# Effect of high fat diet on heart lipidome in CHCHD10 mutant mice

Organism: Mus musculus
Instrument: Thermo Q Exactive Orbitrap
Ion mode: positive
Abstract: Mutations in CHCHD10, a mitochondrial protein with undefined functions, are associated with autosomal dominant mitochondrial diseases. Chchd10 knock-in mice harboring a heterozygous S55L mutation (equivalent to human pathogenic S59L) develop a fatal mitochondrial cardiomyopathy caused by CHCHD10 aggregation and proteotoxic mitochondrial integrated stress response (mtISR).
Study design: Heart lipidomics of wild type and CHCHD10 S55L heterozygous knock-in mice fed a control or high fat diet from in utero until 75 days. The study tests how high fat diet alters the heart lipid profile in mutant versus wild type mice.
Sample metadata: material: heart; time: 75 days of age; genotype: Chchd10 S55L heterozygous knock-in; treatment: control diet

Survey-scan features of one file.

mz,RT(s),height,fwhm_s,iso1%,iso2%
657.4845,1233,1.6e7,9,42,11
619.5289,1233,1.3e7,9,48,12
339.2888,1233,1.1e7,11,22,3
782.6038,1234,1.2e7,12,49,13
718.6100,1234,9.2e6,12,50,10
592.5659,1237,7.3e7,7,42,10
574.5553,1237,6.7e7,7,44,9
614.5477,1237,2.2e7,7,43,9
798.6000,1237,7.5e6,10,53,-
760.5845,1238,1.0e7,12,49,-
704.5579,1240,7.9e6,9,42,-
835.6643,1241,4.7e7,12,54,15
813.6833,1242,8.3e8,9,52,15
790.6309,1242,1.3e8,9,47,13
730.5736,1242,2.8e7,12,44,-
780.5896,1242,2.1e7,9,48,-
838.6283,1244,1.2e7,17,56,-
816.6461,1245,3.2e8,13,51,14
1191.7798,1246,7.3e6,13,76,34
787.6679,1248,1.0e9,9,50,14
605.5837,1248,8.4e7,9,39,9
570.5464,1248,2.5e7,8,44,8
662.5712,1248,1.3e7,10,48,12
346.3327,1248,1.1e7,9,25,-
299.2576,1248,9.0e6,9,19,-
552.6073,1249,8.4e6,12,40,8
809.6493,1250,6.3e7,10,51,13
610.5392,1250,1.9e7,13,-,-
868.6770,1252,1.2e7,10,56,19
825.6221,1252,8.5e6,10,50,24
842.6615,1256,2.5e7,25,53,16
686.5712,1260,3.4e7,9,46,-
691.5266,1260,1.3e7,9,51,-
627.5357,1260,1.2e7,13,42,9
644.5608,1260,8.6e6,11,44,10
562.5557,1262,1.2e7,9,40,8
580.5659,1262,1.2e7,8,40,10
758.2210,1263,4.5e7,9,74,59
688.5858,1263,1.2e7,9,47,12
748.5845,1265,9.0e6,8,45,13
774.6000,1266,1.8e7,11,47,13
626.5351,1266,1.1e7,11,-,-
565.5665,1267,2.2e8,9,41,8
666.6865,1267,5.5e7,9,48,11
652.6709,1267,2.3e7,9,45,11
816.7016,1267,9.6e6,11,28,5
606.5818,1268,1.1e7,11,43,11
588.5711,1268,8.3e6,9,42,11
832.6630,1269,1.0e7,9,53,17
806.6470,1274,1.4e7,8,53,15
789.6829,1274,1.4e7,11,50,13
823.6649,1275,2.5e7,8,51,13
784.6656,1275,1.2e7,8,52,15
801.6835,1278,1.9e8,9,51,14
652.5509,1278,1.0e7,21,-,-
678.5661,1278,9.3e6,9,50,13
591.4955,1279,1.4e7,9,39,9
662.5710,1280,1.2e8,8,46,12
667.5262,1280,3.1e7,9,45,-
586.5401,1280,2.9e7,8,40,-
786.5997,1280,2.5e7,5,48,-
551.5030,1280,1.5e7,8,40,8
645.5445,1280,9.6e6,6,51,13
341.3045,1280,8.1e6,8,23,-
688.5867,1280,7.8e6,9,42,12
814.6306,1280,7.4e6,5,43,-
612.5558,1281,2.8e8,9,41,9
617.5108,1281,7.4e7,11,42,8
577.5184,1281,6.9e7,9,43,10
313.2732,1281,4.4e7,8,20,2
633.4851,1281,1.5e7,11,41,11
595.5293,1281,1.2e7,8,46,10
339.2890,1282,7.9e7,9,24,3
621.5445,1282,1.2e7,9,45,11
629.5498,1282,9.7e6,11,47,10
776.6517,1282,9.2e6,11,47,14
638.5713,1283,3.3e8,9,45,10
643.5262,1283,7.3e7,11,44,9
603.5341,1283,5.0e7,11,42,9
659.5003,1283,1.5e7,12,50,13
698.2541,1285,9.4e6,9,59,45
664.5868,1291,3.2e7,10,46,12
616.5636,1291,2.8e7,9,42,9
594.5819,1292,1.2e8,8,43,9
576.5714,1292,1.2e8,8,43,10
646.6126,1292,6.7e7,9,48,11
628.6023,1292,4.5e7,9,47,11
668.5944,1292,1.8e7,9,43,12
620.5973,1296,8.0e7,9,45,11
602.5866,1296,6.4e7,9,42,10
818.6623,1296,9.8e6,10,51,41
642.5792,1297,2.0e7,10,44,11
844.6778,1297,1.5e7,13,55,17
688.5868,1299,8.9e6,9,47,-
832.2390,1300,1.7e7,8,75,64
815.6993,1301,3.3e8,8,53,15
837.6804,1301,3.8e7,9,54,15
870.6937,1304,1.0e7,9,57,17
669.5422,1304,1.0e7,8,43,11
630.5795,1314,8.5e6,8,28,-
